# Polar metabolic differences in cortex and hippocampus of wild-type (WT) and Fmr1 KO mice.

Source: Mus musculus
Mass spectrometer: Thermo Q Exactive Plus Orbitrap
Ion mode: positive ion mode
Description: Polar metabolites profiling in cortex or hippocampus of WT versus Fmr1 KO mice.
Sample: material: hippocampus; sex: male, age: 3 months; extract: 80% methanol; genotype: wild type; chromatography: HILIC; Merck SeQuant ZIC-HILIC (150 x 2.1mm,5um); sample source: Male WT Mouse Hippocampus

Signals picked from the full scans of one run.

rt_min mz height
5.19 137.046 4.1e8
5.19 262.165 7.9e6
5.19 138.043 6.3e6
5.19 85.029 1.8e6
5.19 273.084 1.7e6
5.19 228.098 1.2e6
5.21 182.104 2.6e6
5.23 268.140 3.1e6
5.23 295.066 1.9e6
5.23 110.035 1.3e6
5.26 148.097 3.4e6
5.26 137.041 2.7e6
5.26 137.053 1.4e6
5.28 113.108 1.9e6
5.28 530.529 1.7e6
5.28 104.107 1.4e6
5.30 138.049 1.5e7
5.30 159.028 7.8e6
5.30 175.002 1.6e6
5.35 112.051 4.9e6
5.38 144.102 1.1e7
5.38 204.131 2.5e6
5.40 132.102 2.1e7
5.42 86.097 1.1e7
5.45 155.154 5.9e6
5.45 74.097 5.5e6
5.45 171.149 4.6e6
5.45 111.092 3.3e6
5.45 85.029 3.2e6
5.45 215.154 3.2e6
5.45 158.096 2.1e6
5.45 139.123 1.2e6
5.47 530.529 1.6e6
5.49 157.079 2.6e6
5.49 185.111 1.2e6
5.52 130.050 1.3e6
5.54 204.133 2.5e6
5.56 85.029 3.7e6
5.56 205.121 1.4e6
5.59 204.123 4.3e8
5.59 150.058 2.5e6
5.59 145.049 1.3e6
5.63 88.076 2.4e6
5.63 118.089 2.0e6
5.66 130.159 2.6e6
5.68 162.076 6.0e6
5.68 133.032 3.3e6
5.70 138.043 4.9e6
5.70 198.087 1.5e6
5.73 86.097 1.3e7
5.73 130.050 5.4e6
5.73 157.079 4.3e6
5.73 155.154 3.5e6
5.73 215.154 2.8e6
5.73 137.040 2.6e6
5.73 104.053 2.2e6
5.73 185.111 2.2e6
5.73 118.082 1.2e6
5.75 219.097 5.1e6
5.78 537.168 1.2e7
5.78 138.043 5.7e6
5.78 137.040 2.8e6
5.78 184.064 1.5e6
5.80 133.032 9.5e6
5.80 239.106 2.1e6
5.80 110.035 1.5e6
5.82 137.046 4.0e8
5.82 118.086 1.7e8
5.82 138.049 2.3e7
5.82 248.149 7.5e6
5.82 130.159 3.5e6
5.82 119.035 1.5e6
5.85 269.088 4.2e7
5.89 112.051 3.1e6
5.89 307.044 2.3e6
5.89 141.066 1.8e6
5.92 150.058 3.4e7
5.92 133.032 1.3e7
5.92 559.150 5.1e6
5.92 104.053 4.7e6
5.92 88.076 2.4e6
5.94 473.178 2.9e6
5.96 132.102 3.8e6
5.99 188.071 2.5e7
5.99 291.070 3.7e6
5.99 113.108 2.0e6
5.99 146.060 1.4e6
6.01 205.097 1.3e7
6.04 130.050 1.2e7
6.04 512.173 4.9e6
6.04 139.058 4.1e6
6.04 84.045 3.5e6
6.06 172.060 4.0e6
6.06 88.076 2.9e6
6.06 113.000 1.4e6
6.08 189.087 1.6e7
6.08 113.108 2.1e6
6.11 138.055 5.5e7
6.13 201.087 5.8e6
6.13 245.161 3.5e6
